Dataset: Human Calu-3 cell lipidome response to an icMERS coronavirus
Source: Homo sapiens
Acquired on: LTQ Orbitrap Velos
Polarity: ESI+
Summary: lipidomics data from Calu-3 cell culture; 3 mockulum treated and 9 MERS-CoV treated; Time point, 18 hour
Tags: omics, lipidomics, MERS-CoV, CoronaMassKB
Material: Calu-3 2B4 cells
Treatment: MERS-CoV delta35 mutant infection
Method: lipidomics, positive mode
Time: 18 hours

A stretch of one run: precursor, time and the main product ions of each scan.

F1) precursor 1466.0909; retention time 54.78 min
693.6784	7
718.6709	64
719.7152	63
720.6603	47
731.7806	44
732.5675	93
733.5999	14
734.6169	100
735.6542	37
746.6652	23
747.7988	21
748.7223	48
749.8445	18
762.5388	7
770.5984	6
792.6062	75
832.7008	6
915.7848	8
917.6263	94
918.7434	83
1407.1930	20
1411.7655	6

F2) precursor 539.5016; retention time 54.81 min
520.7590	7
521.5513	100
522.5679	3

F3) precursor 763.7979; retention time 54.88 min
95.0852	4
97.0647	4
107.0855	3
109.1017	2
121.1012	4
135.1174	3
146.9819	100
164.0087	8
184.0733	73
185.0772	17
186.0780	9
279.2682	26
382.4048	73
559.5092	19
581.4911	21
601.5181	6
623.5023	9
705.4838	87

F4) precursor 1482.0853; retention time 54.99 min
705.6255	10
714.5598	11
716.7643	25
720.6416	10
721.7080	12
734.6023	47
735.6923	81
736.7211	45
737.5537	15
739.9044	10
740.7164	27
746.6035	64
747.6536	100
748.6627	47
749.8073	22
760.6100	13
761.6371	39
763.5885	9
764.6385	37
766.6343	42
792.6692	25
1423.0527	13

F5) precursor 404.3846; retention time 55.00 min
121.1011	5
123.0991	7
135.0734	20
151.1147	12
165.1199	8
189.1747	5
219.1838	5
235.2265	7
284.2468	14
285.2719	5
333.3415	6
343.1944	100
344.2563	30
345.3971	8
346.4151	8
348.4048	9
359.3666	10
362.2753	11
385.3997	79
386.3463	91
387.3368	45
395.4077	7

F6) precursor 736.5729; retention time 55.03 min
184.0368	100
185.0096	27
186.0200	11
378.3941	5

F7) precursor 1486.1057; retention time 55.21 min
599.8567	8
667.5953	8
692.9195	11
704.7766	12
718.6955	46
723.6340	18
726.6907	55
742.6534	57
744.1240	26
744.7604	100
762.1284	12
768.8705	54
769.6287	21
770.7731	8
774.8923	30
782.7681	71
883.5310	12
927.9401	7
929.1383	10
952.9443	11
1427.4547	20
1468.8843	18

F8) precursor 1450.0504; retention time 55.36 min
361.3790	12
362.2816	8
364.2569	32
365.2498	17
366.3103	4
484.4244	3
583.5518	8
584.5674	12
585.6583	5
690.7162	2
706.6055	2
707.6010	5
723.8983	7
724.6431	59
725.5963	100
726.5841	53
946.9357	7
947.8792	19
948.8097	21

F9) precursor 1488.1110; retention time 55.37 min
541.3327	4
723.8185	6
728.7395	55
742.7554	8
744.7446	100
746.7996	9
758.7529	15
760.5947	11
769.7963	14
770.8264	6
774.6089	12
776.7437	6
782.6602	31
783.5935	13
796.6960	8
886.6326	6
953.9004	8
1203.8827	5
1204.8191	14
1386.6796	4
1429.0433	13
1445.1055	10

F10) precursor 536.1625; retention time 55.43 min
147.0658	15
149.0450	46
167.0556	6
221.0846	14
223.0640	11
225.0432	3
239.0953	4
281.0514	100
299.0618	69
326.9660	13
341.0180	17
344.9766	16
355.0700	3
359.0290	12
415.0372	53
503.1079	3

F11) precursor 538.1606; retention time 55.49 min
147.0657	26
149.0449	80
150.0436	10
151.0416	20
167.0555	10
221.0844	17
223.0651	13
281.0512	88
282.0518	40
283.0483	100
299.0616	59
300.0623	30
301.0591	64
328.9633	21
341.0176	9
343.0157	18
344.9760	9
346.9738	22
361.0258	14
415.0367	11
416.0369	14
417.0348	70

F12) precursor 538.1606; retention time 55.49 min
281.0419	11
282.0714	6
283.0594	15
299.0336	3
301.0298	3
504.2349	4
505.1495	50
520.1825	9
521.1548	100

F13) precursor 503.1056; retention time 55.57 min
147.0657	34
149.0449	100
167.0554	11
221.0844	27
225.0427	2
239.0951	8
281.0512	91
299.0616	64
326.9657	28
341.0177	23
344.9763	37
359.0287	16
399.0065	2
415.0368	52

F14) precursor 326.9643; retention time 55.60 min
89.1029	5
131.0632	4
133.0692	4
135.1298	8
141.0590	17
149.1005	5
165.1288	4
175.1590	12
177.1400	4
225.0832	5
228.1757	15
243.1796	21
251.0536	100
267.0550	31
268.2696	10
273.3240	11
282.2291	7
299.2806	15
308.3039	57
309.9050	15
310.6710	11

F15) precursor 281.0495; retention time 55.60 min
121.0763	3
135.1589	3
137.1244	2
148.9796	6
163.0627	5
165.1999	7
166.1021	2
167.1440	3
170.0528	7
171.1464	3
177.1414	4
179.2067	3
182.0291	4
184.2137	8
198.2108	2
221.2593	3
245.2605	16
246.2993	17
263.1761	100
264.2823	60
265.1086	7
267.0706	7

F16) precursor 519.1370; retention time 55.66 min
147.0658	20
149.0450	68
167.0553	7
207.0327	4
221.0846	16
223.0644	5
225.0429	6
239.0949	5
281.0514	100
283.0300	3
299.0617	68
324.9889	2
326.9656	23
341.0181	12
344.9766	26
359.0261	6
415.0369	13

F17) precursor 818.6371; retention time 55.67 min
183.9442	92
552.3687	5
619.5295	2
632.6162	2
633.6501	22
635.5837	2
677.3192	12
695.4702	3
758.7706	9
759.5872	40
760.6297	100
800.7218	4
818.6370	7

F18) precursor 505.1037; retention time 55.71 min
147.0657	32
149.0449	100
150.0440	14
151.0416	28
167.0558	9
221.0845	15
223.0807	9
281.0512	43
282.0518	17
283.0485	50
299.0618	34
300.0626	11
301.0591	36
326.9649	9
327.9659	9
328.9636	27
343.0166	15
344.9762	13
346.9741	32
361.0261	11
417.0344	27
445.2698	9

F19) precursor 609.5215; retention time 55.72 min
149.0756	5
185.0754	6
199.1187	5
203.1331	7
211.1537	4
227.1356	5
261.1744	5
267.2787	5
269.2808	10
279.2732	100
285.2705	13
303.3375	4
305.2999	29
311.3458	6
313.3575	5
355.0706	7
517.5838	9
535.6153	7
573.5894	7
590.7498	5
591.6326	48
592.5505	4

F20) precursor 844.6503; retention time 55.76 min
146.9818	17
160.0398	4
184.0733	100
209.0416	3
220.0456	4
255.7676	4
273.8959	4
329.2790	3
359.9395	3
448.3109	3
450.0374	3
483.3028	3
531.0586	4
594.3430	3
661.5477	14
734.7709	3
734.8539	3
785.5391	17
798.7890	3

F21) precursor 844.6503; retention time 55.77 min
184.1024	6
659.6119	22
661.6346	5
703.6045	3
784.6476	21
785.5885	93
786.6579	100
826.2959	2
826.9062	3
844.6507	6

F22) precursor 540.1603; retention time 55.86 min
147.0656	20
149.0449	51
149.0620	14
151.0416	43
223.0796	17
281.0513	34
282.0519	28
283.0485	100
284.0489	33
285.0460	43
299.0621	21
300.0616	16
301.0592	68
302.0594	26
303.0562	30
328.9635	11
330.9612	13
343.0156	12
348.9737	16
417.0354	16
418.0364	15
419.0324	53

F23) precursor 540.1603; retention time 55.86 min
281.0546	3
282.0937	3
283.0154	11
284.0151	5
285.0752	6
301.0390	2
506.2047	2
507.1355	41
521.5612	11
523.0325	100

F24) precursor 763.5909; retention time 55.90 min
183.9891	100
184.9674	35
185.9708	21
186.9469	3

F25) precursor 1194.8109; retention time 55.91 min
563.2738	19
619.3652	25
675.4344	43
727.8918	4
729.2968	71
731.4809	59
783.9730	6
785.3046	100
786.7504	3
787.5693	11
840.3907	25
841.3739	78
842.0588	4
842.9136	2
843.6611	9
895.8698	4
896.8664	15
897.5059	37
898.2020	3
899.6237	12
953.4294	13

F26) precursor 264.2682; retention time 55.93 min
67.0723	7
91.0918	8
93.0745	17
95.0467	18
109.0586	37
113.0506	8
121.1067	30
122.9407	19
135.1149	41
137.1048	25
149.0525	32
151.0653	24
153.0533	13
163.1215	24
167.1702	11
175.1794	27
177.0684	9
191.2338	16
204.2182	14
245.2866	100
246.2610	97
247.3069	37

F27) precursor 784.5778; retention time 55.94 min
184.0322	8
599.6799	4
600.6320	17
601.6384	9
723.9032	15
724.6619	100
725.5711	56

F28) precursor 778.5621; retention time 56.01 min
293.3326	2
387.3337	24
388.3611	40
389.3596	26
390.3475	69
391.3480	100
392.3297	50
637.7106	3
719.6104	19
759.7067	14
760.6865	33

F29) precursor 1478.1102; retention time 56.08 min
692.6426	15
718.6376	100
732.5832	7
733.6782	5
734.7083	5
744.7538	11
745.8448	5
760.7417	77
761.6559	4
762.6850	4
774.7675	11
786.6810	13
788.9482	2
800.8380	3
837.6429	3
901.7343	6
943.7876	9
969.9736	5
971.7434	2
1332.0413	2
1419.1938	10
1460.2461	3

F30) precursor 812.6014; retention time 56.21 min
184.0321	100
184.9953	18
185.9804	3
207.9025	3
605.6327	3
627.6027	4
714.7078	2
725.5867	3
751.5712	3
752.6068	13
753.6793	3

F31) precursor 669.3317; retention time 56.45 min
277.2751	12
295.2856	100
340.0674	34
650.4568	3
651.8047	22
652.4139	53

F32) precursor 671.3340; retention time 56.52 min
277.2455	9
278.2794	3
295.3064	52
296.3301	20
297.3268	23
340.1195	8
341.0074	6
342.0185	16
652.3171	7
652.9758	3
654.2481	100

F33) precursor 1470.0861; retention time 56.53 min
364.3251	4
486.4778	2
566.1930	4
585.6174	3
603.6166	100
604.6411	3
726.0222	8
726.6925	41
743.1348	2
744.6189	61
745.4662	3
941.9500	3
966.9097	23
1145.0599	3
1313.8160	2
1366.9974	3
1452.3260	3

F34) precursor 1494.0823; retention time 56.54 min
364.2535	12
392.3949	8
603.5736	80
732.5831	27
733.7010	26
734.7293	100
744.4280	50
748.6985	12
750.5589	56
760.5876	88
761.6872	33
762.7258	11
766.7286	5
768.6265	22
770.5963	5
774.7128	22
775.7642	8
787.7833	6
917.6260	8
943.5240	9
944.7631	6
994.9609	9

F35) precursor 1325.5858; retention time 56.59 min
390.0329	6
566.7766	12
569.5202	5
618.7050	3
727.7854	3
735.8521	3
740.5964	3
757.6462	7
758.7885	29
760.6613	51
786.6765	100
787.6769	10
898.9193	3
1043.5209	6
1112.0328	8
1177.9703	4
1228.3706	8
1282.0410	5
1283.0223	3
1290.1340	5
1307.3446	10
1308.1780	6

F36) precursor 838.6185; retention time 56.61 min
183.9679	100
184.9782	24
185.9745	7
653.6231	18
779.5825	3

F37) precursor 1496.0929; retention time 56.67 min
585.7528	22
603.6497	38
604.9260	35
627.5916	31
628.6688	61
629.5167	25
735.6854	53
736.7765	27
745.5833	22
746.4042	25
748.5834	25
750.9620	31
751.7078	40
760.7859	30
761.7154	50
762.7192	41
768.8755	19
769.6532	75
770.5229	100
775.6500	34
918.9984	22
1350.1475	27

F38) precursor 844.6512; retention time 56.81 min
183.9619	6
310.0613	5
462.3648	14
463.4901	4
484.4651	5
535.5647	2
604.5171	5
633.7717	3
645.7455	3
659.6656	100
661.5458	3
703.7270	8
784.6514	9
785.6274	46
786.6580	39
826.2527	4
826.8611	14
827.7984	2

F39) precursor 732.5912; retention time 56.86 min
184.0413	100
294.2941	3
570.6776	2
577.6269	25
591.6434	48

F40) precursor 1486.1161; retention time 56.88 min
577.8340	4
627.5621	13
718.5458	70
719.4570	3
732.6973	10
740.8655	2
741.7902	5
768.5806	100
769.2543	3
782.5786	8
901.5734	4
951.7483	8
1427.1449	4

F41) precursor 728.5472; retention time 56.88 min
95.0854	5
109.1011	3
121.1012	5
129.0547	3
135.1170	2
159.1170	2
205.1954	2
266.2846	4
267.2881	5
271.2417	3
272.2461	4
332.2952	2
336.2620	3
337.2718	3
338.2767	2
339.2882	4
363.2896	50
364.2925	100
365.2947	69
366.2668	10
587.5403	29
710.5410	3

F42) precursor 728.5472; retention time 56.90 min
267.2741	2
363.3716	16
364.3347	85
365.3111	100
366.3156	44
390.3246	5
391.2833	3
392.4468	2
393.4186	2
587.6157	71
669.5966	6
710.6224	29

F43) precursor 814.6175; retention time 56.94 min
183.9599	100
184.9586	19
185.9441	4
207.8834	4
606.6738	2
629.5828	14
673.5217	4
691.4811	4
715.6215	4
716.6330	3
726.5662	2
754.5561	5
755.5439	18
771.5492	7
796.8322	2
814.6259	13

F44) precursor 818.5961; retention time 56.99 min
184.0089	100
508.5105	3
550.4413	16
633.6980	32
635.6551	3
676.6739	9
677.6761	12
758.6799	16
759.6463	84
774.6490	11
775.6267	11

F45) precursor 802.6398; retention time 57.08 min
183.9519	100
184.9465	22
186.0171	6
219.0807	2
292.2498	2
387.2544	10
390.2468	61
413.2814	25
416.2687	34
442.2946	11
464.3370	4
603.5210	33
617.5768	15
661.5947	7
679.5482	4
742.6416	4
743.5898	12
744.5695	24
758.6610	2
759.5291	5
783.8956	4
784.6278	24

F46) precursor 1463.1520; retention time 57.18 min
718.6737	6
719.8804	14
720.6887	100
734.6885	11
744.6838	73
745.7070	10
746.6879	7
758.6718	13
903.7380	5
927.7065	9
1405.1946	6

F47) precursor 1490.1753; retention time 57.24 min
720.6644	5
744.6752	84
745.6692	89
746.6376	100
758.6239	14
759.6509	13
760.6660	14
770.6842	4
927.6971	7
928.7238	6
929.7019	7
1431.1290	7

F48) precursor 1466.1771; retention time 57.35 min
718.7710	2
719.8973	7
720.7235	100
721.6993	38
722.7050	20
734.6712	15
735.7476	4
736.6993	2
744.7366	14
745.7703	25
746.7128	100
747.6931	7
748.7000	3
758.6909	2
759.7311	5
760.7195	18
903.7606	8
928.8015	4
929.7936	9
1407.2166	9

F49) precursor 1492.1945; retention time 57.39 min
744.7106	7
745.7306	14
746.6904	100
747.6533	20
748.6616	11
759.7332	2
760.6858	16
761.6855	2
929.7145	8
1433.1674	4

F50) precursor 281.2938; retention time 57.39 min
69.0531	4
111.0629	2
123.1161	8
125.1049	4
135.0394	9
151.1826	3
165.2023	2
167.1319	4
218.2610	3
221.1245	3
223.2617	4
245.1703	9
247.1397	21
249.2375	4
263.2834	31
264.2912	100
265.2910	31
265.9690	3

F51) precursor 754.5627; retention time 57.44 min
164.0136	3
266.2990	5
364.3104	82
365.3244	100
366.3206	48
389.3729	27
390.3726	55
391.3706	39
571.6685	2
591.6188	3
613.6343	32
631.7330	2
695.6266	17
711.5925	57
735.6962	8
736.6826	38

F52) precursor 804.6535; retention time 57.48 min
183.9412	4
605.5618	100
606.2925	3
619.6229	11
635.5603	2
649.5560	2
663.5793	3
745.5107	11
746.6631	12
747.5637	8

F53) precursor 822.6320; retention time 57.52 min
183.9988	100
184.9397	11
185.9365	3
639.5775	11
763.5400	48

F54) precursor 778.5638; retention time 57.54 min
183.9998	4
385.3460	22
386.3461	36
387.3390	18
389.3462	27
390.3411	61
392.3687	75
393.3485	100
394.3392	42
464.4210	16
465.4235	4
490.4583	6
563.5909	4
637.7334	2
645.8481	3
719.6052	3
734.5844	6
735.6990	2
759.6534	22
760.6572	43

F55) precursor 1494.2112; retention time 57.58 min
746.6749	64
747.6622	100
748.6263	54
760.6533	9
761.6719	16
762.7370	8
929.6346	4
930.7043	9
931.6910	5
1435.1730	7

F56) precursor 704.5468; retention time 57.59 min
184.0925	2
266.3142	2
267.3311	2
339.3282	18
340.3334	28
341.3178	17
364.2905	71
365.3056	100
366.2921	55
390.2703	4
391.4040	7
392.3671	3
563.6920	2
685.6559	12
686.6211	33

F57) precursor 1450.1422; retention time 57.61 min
364.2814	3
604.5964	2
606.6995	2
718.6593	2
724.6134	3
745.8722	6
746.6261	65
747.6331	100
748.6437	85

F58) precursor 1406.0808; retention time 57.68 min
339.3074	15
340.3159	11
341.2922	3
364.2547	43
365.2791	24
366.2756	5
462.3745	3
561.5958	9
562.5839	14
563.5923	8
684.5845	3
685.6460	5
686.6147	3
702.0443	7
702.6811	56
703.6279	100
704.6085	55
924.8035	9
925.9047	25
926.8729	27

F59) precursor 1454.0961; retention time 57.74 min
339.3494	4
364.2985	24
389.3248	14
390.3356	4
392.3235	5
512.3999	3
561.5796	5
611.6144	9
702.5722	30
734.7309	3
750.7983	2
752.5629	100
924.7690	10
952.9686	3
974.8163	14

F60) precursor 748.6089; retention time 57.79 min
124.9998	2
184.0734	100
185.0770	25
186.0777	10

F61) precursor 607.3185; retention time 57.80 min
223.0520	20
224.0554	13
241.0628	10
242.0660	6
279.1145	88
280.1178	87
281.1201	23
297.1250	16
298.1286	17
335.1773	6
336.1806	9
343.0859	10
344.0896	12
361.0968	7
362.1003	7
400.1526	5
418.1630	5
494.1946	12
495.1967	7
550.2576	8
551.2586	6
607.3218	100

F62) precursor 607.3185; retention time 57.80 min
223.0387	26
224.0586	14
241.0674	34
242.0484	20
279.1555	100
280.1022	91
297.1496	32
298.1279	30
335.2103	25
336.1867	36
343.1089	16
344.0910	15
353.2349	12
354.2139	16
400.1743	15
438.1660	16
493.2815	24
494.2443	75
495.2115	16
549.3151	13
550.3124	76
551.2988	19

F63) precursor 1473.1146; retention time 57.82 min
535.6624	6
563.5826	7
629.7631	22
630.7787	18
631.7121	13
703.6406	10
716.8063	5
742.5623	6
746.6964	54
770.5555	15
771.7200	10
772.5859	100
773.1914	7
815.9872	4
850.7642	4
905.5183	7
994.9443	13
1052.0483	4
1413.1940	3
1414.0697	4
1441.1591	6
1456.1707	7
